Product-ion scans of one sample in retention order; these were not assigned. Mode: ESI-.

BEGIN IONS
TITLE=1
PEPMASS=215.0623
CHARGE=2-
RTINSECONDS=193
122.8930 5
125.8725 100
126.8803 8
157.8625 29
166.9917 7
182.8589 5
194.9869 12
217.5064 7
END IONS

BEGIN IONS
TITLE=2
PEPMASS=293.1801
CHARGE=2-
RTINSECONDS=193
96.9592 50
219.0138 4
252.9878 4
272.9961 4
293.1797 100
END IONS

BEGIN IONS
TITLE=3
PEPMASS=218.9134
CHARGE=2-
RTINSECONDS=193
60.5692 11
127.8694 28
128.8699 22
129.8667 58
132.9902 24
160.8419 56
160.8582 11
170.9869 31
174.9894 100
175.0370 22
178.9918 48
184.8772 25
190.9924 25
198.9816 39
199.0001 52
199.0169 15
201.8352 40
201.8798 17
202.8866 22
221.8885 10
END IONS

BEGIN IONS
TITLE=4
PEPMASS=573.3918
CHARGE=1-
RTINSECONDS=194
215.1938 23
224.0706 5
288.2930 100
513.3710 14
END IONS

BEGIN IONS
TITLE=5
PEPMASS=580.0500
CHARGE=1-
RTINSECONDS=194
60.9198 2
73.9823 1
193.9726 1
207.9445 1
211.1823 1
286.9040 1
300.0870 1
367.0352 7
471.0290 1
491.0407 1
527.1578 1
559.0373 2
560.0411 1
580.0502 100
END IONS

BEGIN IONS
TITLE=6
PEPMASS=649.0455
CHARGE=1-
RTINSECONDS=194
60.9212 2
151.0799 1
200.8644 1
213.0151 2
253.1995 2
301.7083 3
347.0130 3
367.0175 3
387.0251 2
412.1574 1
435.0230 18
580.0509 2
629.0402 3
649.0457 100
END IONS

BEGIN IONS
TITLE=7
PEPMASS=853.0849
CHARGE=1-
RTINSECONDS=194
213.0151 24
219.1036 43
219.1286 34
387.1431 16
700.5466 18
853.0838 100
END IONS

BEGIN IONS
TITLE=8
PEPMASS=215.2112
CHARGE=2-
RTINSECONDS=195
125.8725 100
126.8803 8
157.8625 28
166.9922 5
170.8705 4
194.9873 9
END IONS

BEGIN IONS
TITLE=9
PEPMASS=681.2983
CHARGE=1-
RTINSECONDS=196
60.9214 10
75.0220 5
78.9582 100
143.0101 9
194.9149 6
213.0152 22
216.9748 5
285.1279 13
301.7071 9
334.9344 5
447.1355 11
452.0367 19
453.0351 36
653.3036 27
681.2977 54
END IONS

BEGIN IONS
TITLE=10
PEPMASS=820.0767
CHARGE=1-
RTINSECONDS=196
60.7829 10
60.7859 11
62.2550 7
90.4865 7
101.3239 10
167.9028 8
215.6169 100
820.0848 47
END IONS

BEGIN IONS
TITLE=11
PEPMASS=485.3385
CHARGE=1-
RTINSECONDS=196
288.2931 100
END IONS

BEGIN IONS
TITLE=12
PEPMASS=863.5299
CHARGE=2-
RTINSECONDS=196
217.5767 62
217.6030 100
435.0193 68
580.0458 27
629.0323 28
649.0404 29
987.5089 27
END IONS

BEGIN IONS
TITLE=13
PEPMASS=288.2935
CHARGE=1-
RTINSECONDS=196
100.0489 1
160.8412 3
240.9915 1
267.9901 1
268.9835 1
288.2932 100
END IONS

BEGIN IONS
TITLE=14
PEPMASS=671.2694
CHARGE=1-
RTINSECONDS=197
98.9659 33
163.9631 35
202.9925 35
218.9799 61
219.0041 59
300.7043 40
309.9850 31
671.2637 100
END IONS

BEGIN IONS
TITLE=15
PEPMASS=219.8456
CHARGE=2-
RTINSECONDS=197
60.9195 1
129.8666 2
160.8415 3
161.8566 1
166.8659 1
184.8757 1
201.8346 2
201.8792 1
202.8866 1
219.8455 100
END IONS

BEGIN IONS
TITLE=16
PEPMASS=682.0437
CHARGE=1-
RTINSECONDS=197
78.9581 100
125.1355 5
143.0112 13
213.0135 36
218.9386 24
285.1273 9
447.1391 6
453.0340 92
623.6832 5
650.0557 10
653.2985 12
654.3099 7
682.0394 38
END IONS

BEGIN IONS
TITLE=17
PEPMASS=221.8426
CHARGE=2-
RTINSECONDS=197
60.7853 1
123.9009 1
162.8387 5
176.8365 2
186.8730 1
201.8788 1
202.8864 1
203.8316 2
203.8760 1
204.8837 1
215.5920 2
215.6187 2
219.8445 1
221.8425 100
END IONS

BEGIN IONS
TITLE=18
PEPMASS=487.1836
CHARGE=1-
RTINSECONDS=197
73.0397 66
85.0396 7
91.0864 4
159.2018 4
173.0579 6
259.1068 100
288.2934 7
289.2973 16
290.2998 8
487.1833 61
END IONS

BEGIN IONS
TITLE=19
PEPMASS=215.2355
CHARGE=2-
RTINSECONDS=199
125.8725 100
126.8803 9
157.8627 27
166.9922 5
194.9876 9
END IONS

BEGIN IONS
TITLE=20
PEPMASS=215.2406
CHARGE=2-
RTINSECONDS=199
125.8724 100
126.8804 7
157.8625 30
166.9920 5
194.9878 9
END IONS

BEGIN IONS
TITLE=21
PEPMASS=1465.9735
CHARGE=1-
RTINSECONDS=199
592.6417 35
708.8110 100
994.5804 40
1150.0634 44
1218.7745 41
END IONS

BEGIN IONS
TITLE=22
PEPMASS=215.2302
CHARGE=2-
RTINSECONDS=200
125.8725 100
126.8803 8
157.8625 28
166.9928 6
170.8704 4
182.8587 4
194.9874 9
218.1314 6
END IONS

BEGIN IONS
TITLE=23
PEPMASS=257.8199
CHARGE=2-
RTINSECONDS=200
219.8456 44
221.8425 100
END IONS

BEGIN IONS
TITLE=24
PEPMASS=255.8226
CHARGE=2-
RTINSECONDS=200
219.8455 100
END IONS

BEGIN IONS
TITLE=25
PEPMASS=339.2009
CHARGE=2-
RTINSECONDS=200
60.6600 3
67.3955 1
78.6716 2
92.8555 2
99.0525 1
99.3187 1
130.8180 1
139.3932 2
153.2808 2
183.0116 9
184.0193 2
216.8652 12
278.9879 2
290.9861 3
298.9955 3
301.6607 3
318.9801 3
339.2007 100
END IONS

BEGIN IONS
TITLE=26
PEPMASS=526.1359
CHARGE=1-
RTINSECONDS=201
125.8725 75
126.8805 43
141.8676 12
157.8629 11
168.8916 7
215.9741 25
216.0007 18
404.1182 4
453.1070 100
END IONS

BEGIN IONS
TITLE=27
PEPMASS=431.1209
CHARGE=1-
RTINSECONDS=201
171.0556 5
173.0578 40
187.0965 5
199.0376 58
215.9523 10
215.9881 16
231.0753 100
231.1010 6
370.9921 7
390.9925 8
411.0035 12
431.1147 18
END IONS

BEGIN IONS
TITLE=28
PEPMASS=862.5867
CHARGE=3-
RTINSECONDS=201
215.3219 15
215.3470 100
435.0168 10
END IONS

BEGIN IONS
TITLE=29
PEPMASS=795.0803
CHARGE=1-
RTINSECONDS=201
60.9180 39
211.7931 19
413.3632 20
553.0671 18
577.6694 20
615.0886 22
702.4024 24
702.5220 22
795.0795 100
END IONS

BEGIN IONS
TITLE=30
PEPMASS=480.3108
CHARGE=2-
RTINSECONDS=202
78.9581 6
224.0695 10
255.2333 100
480.3113 5
END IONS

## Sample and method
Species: Danio rerio
MS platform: Thermo Q Exactive HF-X Orbitrap
Study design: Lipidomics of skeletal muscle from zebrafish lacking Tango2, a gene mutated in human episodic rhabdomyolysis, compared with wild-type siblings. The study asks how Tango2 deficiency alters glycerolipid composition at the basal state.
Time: 4 weeks
Method: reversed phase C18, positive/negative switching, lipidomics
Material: muscle
Genotype: tango2 mutant
This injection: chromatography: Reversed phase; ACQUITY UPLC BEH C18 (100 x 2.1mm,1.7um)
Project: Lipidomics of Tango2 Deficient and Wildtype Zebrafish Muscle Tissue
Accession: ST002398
